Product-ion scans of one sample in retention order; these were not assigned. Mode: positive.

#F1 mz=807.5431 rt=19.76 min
strong (>30%): 807.5430
weak (<5%): 752.5197 551.3030 750.5041 764.4484 204.0397

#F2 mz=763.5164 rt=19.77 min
strong (>30%): 763.5173
weak (<5%): 507.2770

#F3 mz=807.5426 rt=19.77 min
strong (>30%): 807.5432
weak (<5%): 752.5195 204.0394 551.3033

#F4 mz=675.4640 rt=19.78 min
strong (>30%): 675.4645
medium (5-30%): 184.0733
weak (<5%): 86.0964 124.9994 156.0331 185.0773

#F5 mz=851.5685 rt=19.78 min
strong (>30%): 851.5692
weak (<5%): 595.3254

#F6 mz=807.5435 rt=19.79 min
strong (>30%): 807.5440
weak (<5%): 752.5187 204.0398 551.3032

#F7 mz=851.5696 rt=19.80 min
strong (>30%): 851.5703
weak (<5%): 595.3290

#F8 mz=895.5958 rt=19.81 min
strong (>30%): 895.5956
weak (<5%): 639.3568

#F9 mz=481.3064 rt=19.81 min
strong (>30%): 481.3060
weak (<5%): 283.2631 284.2683

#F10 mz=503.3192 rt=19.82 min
strong (>30%): 503.3189
weak (<5%): 283.2640 284.2672 501.3771 89.0595 133.0859

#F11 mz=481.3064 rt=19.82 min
strong (>30%): 481.3059
weak (<5%): 283.2643 89.0604 284.2681

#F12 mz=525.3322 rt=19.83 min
strong (>30%): 525.3321
weak (<5%): 283.2641 523.3196 353.3064

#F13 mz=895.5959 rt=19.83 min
strong (>30%): 895.5955
weak (<5%): 639.3587

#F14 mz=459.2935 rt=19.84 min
strong (>30%): 459.2926
weak (<5%): 283.2640 457.3522

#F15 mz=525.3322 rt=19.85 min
strong (>30%): 525.3322
weak (<5%): 283.2632 353.3063 284.2677

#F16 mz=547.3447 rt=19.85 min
strong (>30%): 547.3453
weak (<5%): 195.0037 283.2642 545.4045

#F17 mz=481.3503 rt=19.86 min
strong (>30%): 481.3497
medium (5-30%): 481.3055 481.8070

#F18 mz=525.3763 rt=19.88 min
strong (>30%): 525.3770
medium (5-30%): 525.3325 525.8341

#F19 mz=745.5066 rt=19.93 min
strong (>30%): 745.5066
weak (<5%): 743.4680 463.2522

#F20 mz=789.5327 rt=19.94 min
strong (>30%): 789.5323
weak (<5%): 507.2766 240.0992 182.0578

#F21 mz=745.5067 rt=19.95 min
strong (>30%): 745.5068
weak (<5%): 463.2511 743.4697 535.2723

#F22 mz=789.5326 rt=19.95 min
strong (>30%): 789.5322
weak (<5%): 507.2771 579.2977 240.0998

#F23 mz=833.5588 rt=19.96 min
strong (>30%): 833.5591
weak (<5%): 551.3037 623.3256

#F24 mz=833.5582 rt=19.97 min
strong (>30%): 833.5591
weak (<5%): 551.3030 623.3251

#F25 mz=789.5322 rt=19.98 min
strong (>30%): 789.5333
weak (<5%): 507.2781 579.2980 240.0997

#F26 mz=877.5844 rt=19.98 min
strong (>30%): 877.5848
weak (<5%): 595.3301 667.3512

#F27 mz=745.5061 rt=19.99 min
strong (>30%): 745.5066
weak (<5%): 743.4677 463.2508

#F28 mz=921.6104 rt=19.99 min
strong (>30%): 921.6113
weak (<5%): 639.3554 711.3770

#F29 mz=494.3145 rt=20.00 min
strong (>30%): 494.3136
weak (<5%): 309.2797 89.0599 310.2831 133.0866

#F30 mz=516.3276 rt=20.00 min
strong (>30%): 516.3267
weak (<5%): 309.2791 310.2824 89.0597 133.0860

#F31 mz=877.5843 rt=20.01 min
strong (>30%): 877.5847
weak (<5%): 595.3289 667.3511

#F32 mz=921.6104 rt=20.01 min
strong (>30%): 921.6107
weak (<5%): 639.3549 711.3768

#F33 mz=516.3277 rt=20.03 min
strong (>30%): 516.3266
weak (<5%): 309.2795 310.2822 133.0859 89.0599

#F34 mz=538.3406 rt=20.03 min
strong (>30%): 538.3400
weak (<5%): 309.2789 310.2824

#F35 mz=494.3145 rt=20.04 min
strong (>30%): 494.3139
weak (<5%): 309.2795 89.0596 310.2830 133.0865

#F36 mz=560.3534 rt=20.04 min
strong (>30%): 560.3533
weak (<5%): 309.2793 310.2825 89.0596

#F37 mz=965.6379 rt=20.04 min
strong (>30%): 965.6372
weak (<5%): 683.3823 755.4031 684.3856 833.5556 769.4191

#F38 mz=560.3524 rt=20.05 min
strong (>30%): 560.3524
weak (<5%): 309.2794 310.2829 89.0599 133.0863

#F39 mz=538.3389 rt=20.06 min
strong (>30%): 538.3396
weak (<5%): 309.2793 310.2816 89.0597

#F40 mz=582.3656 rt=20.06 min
strong (>30%): 582.3655
weak (<5%): 309.2788 516.3259 310.2807 133.0853

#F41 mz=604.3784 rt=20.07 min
strong (>30%): 604.3788
weak (<5%): 309.2783 538.3387 310.2823 538.8418 133.0858

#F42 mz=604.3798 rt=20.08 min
strong (>30%): 604.3785
weak (<5%): 309.2781 538.3393 538.8417 310.2820 89.0600

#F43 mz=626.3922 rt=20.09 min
strong (>30%): 626.3911
weak (<5%): 309.2788 560.3520 560.8550

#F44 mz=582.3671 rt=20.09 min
strong (>30%): 582.3653
weak (<5%): 309.2789

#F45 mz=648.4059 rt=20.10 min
strong (>30%): 648.4037
weak (<5%): 582.3642

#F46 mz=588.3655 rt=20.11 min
strong (>30%): 588.3654
weak (<5%): 283.2637 215.1278

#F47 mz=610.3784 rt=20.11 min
strong (>30%): 610.3779
weak (<5%): 283.2625 215.1274 284.2632 577.3417

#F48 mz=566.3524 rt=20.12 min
strong (>30%): 566.3522
medium (5-30%): 226.9518
weak (<5%): 283.2628 90.9767

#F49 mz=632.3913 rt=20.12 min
strong (>30%): 632.3905
medium (5-30%): 226.9511
weak (<5%): 283.2614

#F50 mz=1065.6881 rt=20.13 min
strong (>30%): 1065.6875
weak (<5%): 809.4467 877.5802 878.5871 810.4494

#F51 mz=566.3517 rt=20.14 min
strong (>30%): 566.3519
medium (5-30%): 226.9507
weak (<5%): 283.2624

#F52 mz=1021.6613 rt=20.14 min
strong (>30%): 1021.6613
weak (<5%): 833.5602

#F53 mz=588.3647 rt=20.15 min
strong (>30%): 588.3649
weak (<5%): 587.3560

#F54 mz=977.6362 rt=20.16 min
strong (>30%): 977.6351

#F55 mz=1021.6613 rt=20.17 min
strong (>30%): 1021.6616

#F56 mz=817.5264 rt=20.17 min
strong (>30%): 817.5258
medium (5-30%): 182.0574 240.0995
weak (<5%): 576.5057 575.5015 81.0694 815.5425

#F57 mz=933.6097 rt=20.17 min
strong (>30%): 933.6088

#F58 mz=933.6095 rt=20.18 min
strong (>30%): 933.6093

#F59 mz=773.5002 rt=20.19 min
strong (>30%): 773.4995
medium (5-30%): 195.0027
weak (<5%): 549.4857 603.5322 771.5173 704.4481 705.4491 604.5338 226.0835 550.4889

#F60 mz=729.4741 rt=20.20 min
strong (>30%): 729.4742

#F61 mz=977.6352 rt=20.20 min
strong (>30%): 977.6354

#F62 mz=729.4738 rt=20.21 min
strong (>30%): 729.4741
weak (<5%): 727.4905 727.5913

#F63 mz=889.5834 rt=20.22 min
strong (>30%): 889.5843

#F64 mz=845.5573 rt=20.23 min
strong (>30%): 845.5582

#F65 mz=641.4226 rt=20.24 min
strong (>30%): 641.4222
weak (<5%): 309.2765

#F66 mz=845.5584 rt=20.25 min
strong (>30%): 845.5568

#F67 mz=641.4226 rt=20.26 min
strong (>30%): 641.4223
weak (<5%): 309.2788 215.1281

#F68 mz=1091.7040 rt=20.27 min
strong (>30%): 1091.7051
weak (<5%): 809.4487 903.6025 904.6042 810.4529 1089.6896

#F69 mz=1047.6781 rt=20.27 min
strong (>30%): 1047.6783
weak (<5%): 765.4213 859.5748 1045.6622 309.2780

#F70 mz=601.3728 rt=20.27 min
strong (>30%): 601.3730
medium (5-30%): 599.4019
weak (<5%): 309.2785

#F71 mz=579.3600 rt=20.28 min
strong (>30%): 579.3604
weak (<5%): 309.2794

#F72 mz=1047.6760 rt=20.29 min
strong (>30%): 1047.6769
weak (<5%): 765.4231 859.5724 1045.6631 837.4423 766.4257

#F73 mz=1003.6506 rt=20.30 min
strong (>30%): 1003.6514
weak (<5%): 1001.6360 721.3970

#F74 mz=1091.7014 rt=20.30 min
strong (>30%): 1091.7026
weak (<5%): 809.4480 903.5989 1089.6880 904.6025

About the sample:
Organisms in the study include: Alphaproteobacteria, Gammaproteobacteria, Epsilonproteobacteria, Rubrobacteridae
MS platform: maXis
Study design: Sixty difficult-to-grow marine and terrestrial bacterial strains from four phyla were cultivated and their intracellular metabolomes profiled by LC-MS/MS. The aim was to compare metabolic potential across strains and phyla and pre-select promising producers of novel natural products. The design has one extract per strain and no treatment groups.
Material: bacterial cells
Extract: acetone extract of biomass
Method: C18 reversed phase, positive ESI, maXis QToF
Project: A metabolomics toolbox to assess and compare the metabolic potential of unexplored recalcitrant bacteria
